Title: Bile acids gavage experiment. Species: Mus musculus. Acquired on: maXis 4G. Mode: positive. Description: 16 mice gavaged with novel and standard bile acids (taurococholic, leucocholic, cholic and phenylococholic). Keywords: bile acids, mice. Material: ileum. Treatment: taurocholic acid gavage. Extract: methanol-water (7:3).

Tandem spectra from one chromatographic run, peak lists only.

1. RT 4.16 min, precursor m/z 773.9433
m/z: 462.265; 463.269; 480.276; 481.279; 482.278; 498.287; 499.289; 516.296; 517.301
abundance: 32; 8; 100; 31; 8; 18; 6; 21; 8

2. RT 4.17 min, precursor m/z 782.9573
m/z: 126.028; 462.266; 463.267; 480.275; 481.279; 482.279; 498.289; 499.289; 516.295; 517.303; 533.326; 538.278; 539.281
abundance: 4; 25; 8; 100; 27; 8; 21; 8; 43; 12; 5; 25; 7

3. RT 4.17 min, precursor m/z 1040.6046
m/z: 462.263; 480.276; 481.278; 482.274; 483.282; 498.287; 514.282; 516.298; 517.301; 518.293; 533.330; 536.270; 538.277; 539.286; 1031.590; 1032.594; 1033.595; 1034.598
abundance: 10; 100; 32; 11; 5; 24; 7; 77; 30; 5; 6; 5; 28; 6; 66; 50; 25; 8

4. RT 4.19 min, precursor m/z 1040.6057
m/z: 462.262; 480.275; 481.277; 482.281; 483.281; 498.283; 516.297; 517.300; 518.296; 533.317; 534.323; 538.275; 539.280; 1031.584; 1032.593; 1033.601; 1034.598; 1036.619
abundance: 13; 100; 33; 10; 6; 21; 73; 19; 6; 7; 4; 17; 5; 77; 43; 24; 9; 4

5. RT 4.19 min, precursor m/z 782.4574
m/z: 462.266; 463.269; 480.276; 481.277; 482.282; 498.286; 499.289; 516.298; 517.297; 533.325; 538.282; 539.280
abundance: 21; 6; 100; 29; 10; 21; 6; 31; 10; 6; 27; 5

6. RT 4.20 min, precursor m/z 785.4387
m/z: 126.024; 462.265; 463.269; 480.276; 481.279; 482.273; 498.286; 499.290; 516.296; 517.303; 538.278; 539.282
abundance: 6; 25; 10; 100; 36; 11; 20; 6; 27; 9; 33; 10

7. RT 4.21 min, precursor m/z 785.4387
m/z: 126.026; 462.268; 463.268; 480.276; 481.279; 482.273; 498.287; 499.293; 516.296; 517.298; 533.326; 538.277; 539.289; 540.280
abundance: 4; 21; 4; 100; 33; 10; 27; 7; 18; 9; 6; 26; 10; 4

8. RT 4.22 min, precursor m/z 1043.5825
m/z: 462.267; 463.273; 480.278; 481.281; 482.277; 498.284; 499.298; 500.289; 514.274; 516.297; 517.304; 518.294; 532.295; 533.321; 538.277; 539.276; 1031.590; 1032.596; 1033.599; 1034.589
abundance: 10; 5; 100; 33; 12; 35; 8; 6; 4; 56; 17; 7; 10; 10; 23; 4; 79; 49; 25; 12

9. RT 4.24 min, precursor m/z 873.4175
m/z: 86.100; 126.025; 203.071; 229.162; 231.061; 231.170; 256.165; 279.128; 302.143; 355.267; 370.082; 373.241; 388.098; 389.092; 462.283; 473.190; 480.275; 481.288; 483.186; 501.180; 502.179; 572.220; 573.222; 574.226; 643.255; 644.259; 756.341; 757.338
abundance: 10; 7; 8; 7; 6; 9; 11; 7; 6; 7; 7; 10; 44; 8; 9; 27; 52; 6; 9; 79; 21; 100; 37; 8; 89; 23; 17; 11

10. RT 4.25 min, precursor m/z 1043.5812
m/z: 462.267; 478.264; 480.275; 481.279; 482.267; 498.287; 499.292; 500.286; 514.282; 516.297; 517.302; 533.335; 534.328; 538.276; 539.292; 1031.592; 1032.595; 1033.593; 1034.583
abundance: 10; 5; 100; 36; 11; 28; 7; 7; 6; 40; 14; 6; 5; 25; 5; 87; 51; 27; 6

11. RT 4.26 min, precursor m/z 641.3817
m/z: 86.101; 120.084; 136.079; 171.152; 175.120; 185.168; 199.146; 199.181; 200.183; 201.084; 213.162; 215.140; 227.176; 228.180; 229.154; 230.156; 235.144; 256.146; 257.151; 268.169; 284.139; 286.172; 296.160; 314.169; 315.176; 326.242; 327.242; 413.240
abundance: 14; 8; 19; 13; 23; 7; 12; 100; 21; 10; 8; 10; 92; 27; 36; 9; 11; 11; 8; 10; 9; 10; 18; 27; 9; 26; 9; 9

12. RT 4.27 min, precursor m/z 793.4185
m/z: 126.022; 159.098; 215.146; 337.260; 355.264; 462.261; 463.267; 480.276; 481.283; 482.278; 498.287; 499.294; 514.292; 516.297; 533.332; 537.272; 538.274; 539.280
abundance: 10; 4; 4; 8; 4; 30; 8; 100; 31; 11; 21; 7; 5; 21; 6; 5; 31; 7

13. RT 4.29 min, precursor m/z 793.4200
m/z: 126.025; 157.142; 187.107; 215.141; 295.143; 337.250; 356.265; 462.267; 463.277; 464.276; 467.268; 480.275; 481.284; 482.274; 498.290; 499.294; 514.279; 515.290; 516.296; 517.298; 520.271; 533.326; 536.226; 538.278; 539.273; 540.272; 611.375; 793.421
abundance: 12; 6; 10; 6; 7; 8; 9; 59; 7; 7; 6; 100; 61; 22; 37; 12; 7; 7; 19; 5; 6; 10; 7; 61; 8; 6; 6; 6

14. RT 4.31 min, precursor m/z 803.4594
m/z: 187.108; 298.179; 312.226; 398.245; 416.255; 462.261; 463.264; 480.279; 481.283; 482.273; 486.289; 487.292; 498.285; 499.294; 514.277; 516.289; 538.270; 541.293; 572.320; 573.317; 574.294; 576.337; 587.348; 615.360; 633.364; 696.392; 715.428; 803.470
abundance: 16; 8; 8; 8; 7; 46; 11; 100; 31; 8; 31; 10; 17; 10; 12; 16; 9; 7; 13; 12; 8; 8; 10; 17; 8; 9; 7; 38

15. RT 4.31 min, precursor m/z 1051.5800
m/z: 126.023; 229.157; 462.260; 463.265; 480.276; 481.278; 482.273; 496.276; 497.274; 498.288; 499.302; 514.281; 515.286; 516.296; 517.299; 532.299; 533.323; 534.289; 534.326; 536.247; 538.284; 539.285; 565.401; 1031.591; 1032.596; 1033.602; 1034.617; 1051.568
abundance: 9; 6; 30; 8; 100; 35; 14; 9; 7; 27; 14; 16; 7; 57; 18; 9; 36; 7; 6; 8; 67; 16; 6; 54; 53; 18; 13; 6

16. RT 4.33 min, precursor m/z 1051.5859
m/z: 462.263; 463.260; 480.277; 481.283; 482.271; 496.273; 497.266; 498.290; 499.288; 500.278; 514.279; 516.295; 517.291; 531.307; 532.289; 533.320; 534.326; 535.358; 536.267; 537.265; 537.346; 538.278; 539.283; 1029.546; 1031.584; 1032.600; 1033.592; 1034.614
abundance: 15; 6; 100; 30; 16; 12; 6; 35; 13; 5; 9; 39; 18; 10; 14; 40; 10; 11; 12; 5; 5; 72; 14; 5; 51; 50; 17; 11

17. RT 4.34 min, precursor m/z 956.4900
m/z: 79.062; 126.025; 126.054; 171.111; 173.132; 177.057; 187.101; 201.125; 215.147; 229.154; 258.143; 265.152; 291.133; 317.157; 319.239; 337.248; 441.200; 442.203; 462.274; 463.298; 464.273; 478.254; 480.274; 481.271; 496.267; 498.275; 576.371; 663.818
abundance: 4; 16; 4; 5; 11; 35; 5; 5; 6; 5; 5; 31; 14; 6; 5; 4; 100; 23; 11; 7; 5; 5; 35; 6; 6; 6; 4; 5

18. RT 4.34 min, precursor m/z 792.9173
m/z: 136.082; 229.115; 233.154; 243.146; 261.126; 263.136; 337.241; 344.196; 347.202; 355.261; 462.268; 463.262; 478.259; 480.226; 480.277; 481.277; 482.281; 496.277; 498.286; 514.286; 516.294; 533.320; 534.341; 535.309; 538.277; 539.279; 554.233; 559.279
abundance: 8; 9; 7; 7; 8; 8; 8; 9; 7; 12; 64; 14; 12; 8; 100; 74; 17; 15; 40; 10; 36; 16; 9; 8; 52; 11; 8; 8

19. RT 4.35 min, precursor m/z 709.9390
m/z: 186.126; 214.119; 215.124; 229.149; 244.166; 299.206; 300.208; 325.184; 327.201; 328.203; 355.191; 357.248; 546.839; 603.385; 651.386; 709.942
abundance: 10; 100; 8; 4; 25; 31; 6; 5; 45; 8; 4; 8; 5; 4; 6; 8

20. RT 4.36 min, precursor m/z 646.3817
m/z: 199.181; 215.140; 216.144; 227.175; 286.174
abundance: 5; 100; 6; 15; 12

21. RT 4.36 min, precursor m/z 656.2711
m/z: 86.103; 120.084; 129.108; 136.078; 141.104; 155.084; 157.135; 181.103; 199.179; 201.122; 215.138; 216.138; 217.130; 226.117; 227.177; 230.157; 231.083; 245.129; 261.148; 263.138; 264.143; 268.164; 284.133; 286.152; 301.117; 301.153; 339.202; 572.218
abundance: 12; 24; 8; 100; 9; 14; 8; 8; 23; 7; 45; 16; 8; 19; 24; 8; 11; 10; 7; 79; 17; 8; 13; 10; 13; 7; 7; 8

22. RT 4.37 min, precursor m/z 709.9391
m/z: 186.125; 212.104; 214.119; 215.120; 244.165; 299.206; 300.212; 327.201; 357.245; 470.336; 480.278; 546.841; 547.346; 709.949
abundance: 7; 6; 100; 9; 25; 25; 6; 32; 9; 5; 4; 9; 9; 4

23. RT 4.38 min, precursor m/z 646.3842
m/z: 132.106; 169.097; 201.119; 215.139; 216.143; 227.175; 286.174; 497.233
abundance: 7; 6; 5; 100; 10; 13; 11; 4

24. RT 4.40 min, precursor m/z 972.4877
m/z: 86.101; 126.058; 173.131; 215.138; 263.138; 284.196; 335.235; 355.235; 388.099; 389.098; 462.265; 472.313; 473.183; 478.255; 480.277; 501.182; 502.197; 572.216; 573.221; 574.243; 643.255; 644.258; 645.256; 756.339; 757.352; 758.344; 855.406; 856.407
abundance: 6; 6; 6; 5; 5; 5; 6; 7; 12; 6; 11; 5; 8; 6; 18; 20; 6; 48; 12; 6; 100; 27; 5; 58; 14; 7; 22; 13

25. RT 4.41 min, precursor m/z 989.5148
m/z: 177.052; 263.141; 388.096; 389.113; 460.240; 462.265; 463.266; 478.258; 480.281; 481.274; 496.269; 497.289; 498.285; 501.193; 516.297; 537.260; 538.281; 572.216; 573.218; 643.258; 644.257; 645.265; 756.341; 757.345; 758.351; 855.412; 856.412; 972.491
abundance: 13; 12; 13; 10; 11; 25; 15; 10; 60; 18; 50; 12; 14; 20; 14; 11; 16; 37; 13; 90; 19; 11; 100; 35; 15; 44; 22; 10

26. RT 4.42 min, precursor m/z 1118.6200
m/z: 187.110; 425.310; 462.263; 475.292; 480.272; 496.274; 497.270; 498.285; 531.254; 532.258; 533.261; 538.272; 588.370; 589.370; 694.321; 695.320; 1118.624
abundance: 5; 5; 8; 4; 11; 6; 5; 6; 100; 25; 5; 4; 14; 8; 15; 6; 48

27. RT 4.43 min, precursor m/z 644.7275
m/z: 86.103; 120.086; 173.128; 183.116; 184.113; 201.126; 212.104; 213.109; 214.113; 229.125; 244.167; 245.170; 296.197; 313.183; 314.206; 325.187; 357.247; 385.239; 413.217; 453.242; 480.288; 546.838; 547.388; 565.404; 566.400; 570.418; 627.357; 640.436
abundance: 27; 36; 18; 19; 21; 36; 82; 14; 16; 14; 100; 23; 36; 21; 20; 32; 43; 16; 25; 20; 15; 15; 20; 15; 15; 17; 21; 32

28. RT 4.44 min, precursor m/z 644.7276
m/z: 86.103; 173.130; 201.125; 212.102; 214.117; 244.165; 245.168; 296.194; 299.171; 313.184; 314.198; 325.184; 327.197; 357.246; 385.242; 453.241; 470.335; 513.301; 526.295; 546.841; 547.344; 569.406; 570.327; 609.333; 627.346; 628.349; 640.442; 641.440
abundance: 17; 19; 34; 62; 15; 100; 23; 32; 13; 13; 13; 20; 13; 33; 18; 17; 26; 18; 18; 37; 31; 20; 12; 12; 20; 12; 46; 17

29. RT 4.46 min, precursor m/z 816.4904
m/z: 126.028; 201.124; 208.058; 229.158; 244.167; 279.136; 337.250; 353.235; 354.234; 355.256; 357.253; 371.259; 385.242; 406.291; 462.266; 463.267; 470.331; 478.250; 480.277; 481.277; 482.280; 496.271; 497.275; 498.284; 513.292; 538.280; 726.415; 727.404
abundance: 11; 8; 5; 8; 16; 6; 11; 7; 8; 8; 12; 6; 5; 6; 38; 19; 7; 10; 100; 29; 11; 41; 12; 13; 8; 10; 8; 7

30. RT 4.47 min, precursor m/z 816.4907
m/z: 86.102; 126.025; 145.098; 173.093; 173.127; 175.071; 207.078; 228.128; 229.154; 244.164; 337.247; 406.293; 460.259; 462.258; 463.272; 464.281; 478.267; 480.276; 481.279; 482.280; 496.279; 498.284; 499.279; 513.297; 551.352; 604.314; 726.423; 727.414
abundance: 6; 33; 6; 10; 10; 6; 7; 6; 21; 11; 9; 8; 7; 24; 9; 13; 8; 100; 36; 8; 18; 21; 8; 6; 7; 6; 8; 7

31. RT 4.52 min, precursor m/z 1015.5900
m/z: 126.026; 174.055; 201.123; 337.249; 355.275; 460.240; 462.263; 463.275; 464.282; 465.286; 466.275; 478.257; 479.264; 480.277; 481.278; 482.288; 483.295; 496.269; 497.276; 498.289; 499.283; 500.296; 501.309; 514.284; 516.293; 517.299; 518.261; 546.354
abundance: 5; 4; 6; 6; 4; 6; 34; 6; 91; 17; 5; 12; 4; 100; 38; 19; 6; 19; 10; 32; 16; 10; 5; 6; 10; 7; 4; 5

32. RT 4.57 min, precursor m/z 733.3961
m/z: 120.083; 132.108; 145.049; 159.093; 159.121; 163.063; 165.057; 173.099; 173.133; 185.129; 189.089; 195.119; 197.128; 200.134; 201.123; 203.073; 211.153; 242.148; 325.114; 337.252; 355.222; 355.262; 356.261; 373.273; 374.272; 391.281; 392.301; 480.281
abundance: 8; 6; 8; 7; 8; 15; 9; 10; 9; 12; 7; 7; 8; 8; 8; 7; 7; 8; 7; 12; 9; 80; 34; 100; 22; 21; 9; 7

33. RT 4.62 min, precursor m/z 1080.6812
m/z: 337.252; 462.267; 463.271; 464.268; 480.279; 481.282; 498.287; 499.294; 516.299; 517.306; 520.262; 533.319; 538.283; 565.397; 566.406; 567.404; 1031.606; 1032.611
abundance: 5; 21; 10; 6; 21; 6; 18; 7; 13; 6; 5; 5; 9; 100; 22; 6; 6; 4

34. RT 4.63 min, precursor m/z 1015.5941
m/z: 337.251; 462.265; 463.269; 464.280; 465.279; 480.277; 481.278; 482.280; 498.285; 499.291; 500.293; 516.297; 517.303
abundance: 11; 100; 29; 27; 6; 78; 18; 9; 64; 15; 6; 26; 9

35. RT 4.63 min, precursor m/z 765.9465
m/z: 136.082; 319.238; 337.249; 338.260; 462.265; 463.268; 464.203; 464.281; 465.293; 480.277; 481.284; 482.275; 498.286; 499.288; 500.293; 516.298; 517.301; 518.295
abundance: 4; 6; 19; 5; 100; 24; 6; 39; 6; 82; 37; 15; 57; 22; 7; 56; 9; 4

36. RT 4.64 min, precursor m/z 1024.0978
m/z: 462.271; 463.274; 464.279; 465.260; 480.282; 481.283; 482.294; 486.254; 498.285; 499.293; 500.297; 501.311; 510.291; 516.300; 517.305; 518.305; 523.290; 533.318; 538.287; 566.409; 981.626; 1001.577; 1013.582; 1015.597; 1016.523; 1016.625; 1017.591; 1018.617
abundance: 55; 9; 8; 5; 67; 17; 21; 6; 100; 18; 11; 5; 7; 65; 20; 12; 6; 18; 12; 5; 6; 6; 6; 45; 5; 14; 10; 6

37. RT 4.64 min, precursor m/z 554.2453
m/z: 86.101; 108.093; 148.005; 158.091; 159.093; 175.120; 179.111; 181.132; 187.150; 208.066; 211.138; 229.156; 249.154; 274.146; 395.254; 413.266; 414.257; 414.293; 463.275; 484.251; 485.256; 502.248; 520.271; 536.170; 536.240; 537.233; 538.246; 554.242
abundance: 7; 4; 23; 4; 4; 5; 4; 4; 5; 4; 4; 4; 3; 4; 7; 10; 4; 4; 4; 13; 5; 6; 8; 4; 11; 4; 4; 100

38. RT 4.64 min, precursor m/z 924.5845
m/z: 462.267; 480.277; 498.288; 516.306; 922.010; 923.014
abundance: 11; 13; 5; 5; 100; 25

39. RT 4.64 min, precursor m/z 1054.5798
m/z: 337.256; 462.268; 463.268; 464.280; 480.274; 481.279; 498.286; 499.283; 500.294; 515.297; 516.301; 517.301; 518.311; 533.326; 534.330; 535.308; 536.324; 538.280; 539.281; 540.283; 542.309; 565.386; 1015.586; 1031.580; 1032.586; 1033.594; 1034.576; 1037.562
abundance: 8; 44; 13; 9; 48; 33; 64; 16; 14; 8; 92; 26; 19; 46; 25; 11; 15; 100; 44; 8; 8; 13; 12; 31; 18; 40; 17; 8

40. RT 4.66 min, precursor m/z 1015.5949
m/z: 337.251; 462.265; 463.269; 464.278; 465.278; 480.278; 481.277; 482.285; 498.287; 499.290; 500.297; 516.297; 517.298; 518.303; 538.282
abundance: 7; 100; 25; 21; 6; 85; 26; 9; 65; 22; 7; 39; 10; 4; 7

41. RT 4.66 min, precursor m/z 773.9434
m/z: 337.249; 338.250; 462.264; 463.268; 464.267; 480.275; 481.280; 482.280; 498.287; 499.291; 500.287; 516.299; 517.301; 518.296; 538.278
abundance: 11; 7; 100; 37; 11; 93; 26; 7; 85; 26; 7; 52; 20; 7; 9

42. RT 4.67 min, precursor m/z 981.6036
m/z: 263.141; 337.247; 430.298; 431.298; 446.291; 462.266; 463.266; 464.289; 480.275; 481.277; 482.284; 498.285; 499.288; 500.302; 516.296; 517.301; 538.280
abundance: 4; 13; 7; 5; 5; 100; 30; 23; 85; 26; 7; 45; 16; 8; 22; 7; 5

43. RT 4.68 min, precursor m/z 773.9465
m/z: 337.249; 462.268; 463.269; 464.266; 480.276; 481.281; 482.284; 498.284; 499.293; 500.290; 516.296; 517.300; 518.302; 538.281
abundance: 7; 94; 29; 17; 100; 24; 15; 63; 13; 10; 38; 14; 6; 10

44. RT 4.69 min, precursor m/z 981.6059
m/z: 126.024; 186.079; 201.170; 255.212; 279.129; 300.135; 337.257; 412.291; 430.302; 431.286; 446.281; 447.281; 448.300; 462.264; 463.270; 464.270; 465.283; 480.276; 481.278; 482.284; 498.284; 499.290; 500.285; 503.255; 516.300; 538.284; 554.243; 922.006
abundance: 6; 4; 5; 4; 5; 5; 11; 4; 9; 5; 7; 5; 7; 100; 22; 19; 8; 74; 27; 6; 33; 12; 15; 5; 28; 14; 4; 7

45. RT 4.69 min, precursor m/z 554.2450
m/z: 110.076; 120.084; 126.026; 136.062; 148.006; 154.091; 175.133; 182.120; 187.108; 198.052; 199.184; 325.200; 359.241; 395.251; 413.261; 474.405; 484.250; 485.248; 500.214; 502.250; 503.258; 518.214; 520.267; 536.231; 537.239; 538.276; 540.229; 554.239
abundance: 4; 8; 5; 4; 18; 5; 4; 5; 4; 4; 5; 4; 5; 7; 12; 5; 19; 5; 6; 6; 6; 9; 9; 21; 5; 7; 4; 100

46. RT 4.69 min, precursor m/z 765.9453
m/z: 147.118; 245.131; 257.164; 316.167; 319.241; 337.256; 339.121; 462.263; 463.272; 464.282; 465.286; 480.277; 481.284; 482.283; 483.280; 484.261; 496.271; 498.285; 499.292; 500.300; 501.264; 510.275; 516.293; 517.300; 539.284; 540.303; 675.844; 762.738
abundance: 5; 17; 7; 8; 7; 10; 5; 100; 41; 52; 11; 99; 33; 15; 11; 5; 5; 43; 35; 12; 6; 6; 39; 25; 8; 5; 6; 6

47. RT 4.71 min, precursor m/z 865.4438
m/z: 171.113; 181.100; 199.107; 212.105; 247.144; 256.129; 280.164; 295.142; 298.173; 313.149; 337.256; 353.182; 394.210; 410.197; 412.221; 417.250; 436.216; 437.221; 454.231; 462.266; 463.264; 480.280; 535.286; 536.284; 538.280; 553.300; 610.323; 700.364
abundance: 10; 18; 14; 13; 12; 24; 33; 19; 16; 11; 12; 15; 13; 11; 10; 9; 81; 30; 21; 50; 11; 11; 100; 18; 11; 29; 12; 15

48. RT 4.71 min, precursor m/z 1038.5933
m/z: 462.270; 463.269; 464.262; 480.277; 481.277; 482.278; 487.312; 498.285; 499.295; 500.292; 505.317; 516.296; 517.300; 518.298; 519.295; 522.274; 523.338; 524.337; 525.343; 533.331; 534.318; 537.351; 538.283; 539.291; 1031.608; 1032.606; 1033.596; 1034.599
abundance: 28; 15; 12; 28; 12; 9; 7; 28; 7; 13; 6; 36; 12; 10; 10; 5; 100; 34; 6; 11; 8; 7; 39; 8; 21; 11; 6; 12

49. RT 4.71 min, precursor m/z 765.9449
m/z: 147.118; 173.133; 185.124; 207.064; 213.123; 217.135; 245.131; 249.110; 260.107; 337.247; 352.167; 397.217; 462.266; 463.266; 464.280; 465.279; 480.274; 481.271; 481.298; 482.294; 483.292; 496.260; 498.286; 499.289; 516.297; 522.276; 538.284; 703.395
abundance: 10; 9; 12; 12; 11; 30; 13; 11; 10; 21; 10; 10; 100; 28; 42; 23; 99; 18; 17; 14; 10; 9; 73; 21; 25; 12; 12; 10

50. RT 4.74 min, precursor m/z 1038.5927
m/z: 229.159; 462.264; 464.278; 464.315; 465.265; 480.271; 481.279; 498.286; 499.292; 505.329; 516.299; 517.302; 518.301; 519.333; 521.267; 523.334; 524.334; 533.323; 534.332; 537.355; 538.280; 538.356; 539.280; 1031.596; 1032.584; 1033.595; 1034.612; 1035.592
abundance: 16; 51; 14; 10; 13; 61; 25; 39; 18; 12; 72; 31; 14; 18; 10; 53; 19; 22; 12; 100; 58; 36; 14; 20; 16; 20; 11; 16

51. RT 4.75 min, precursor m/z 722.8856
m/z: 86.101; 187.073; 188.076; 244.129; 254.152; 255.155; 260.200; 272.159; 282.146; 282.188; 300.154; 301.157; 337.250; 375.226; 397.201; 432.165; 450.228; 462.265; 464.276; 468.253; 480.273; 488.303; 498.283; 499.268; 573.317; 573.816; 574.314; 722.875
abundance: 29; 75; 9; 11; 23; 8; 26; 40; 11; 8; 100; 25; 12; 16; 15; 8; 7; 18; 8; 9; 18; 11; 17; 8; 30; 25; 17; 18
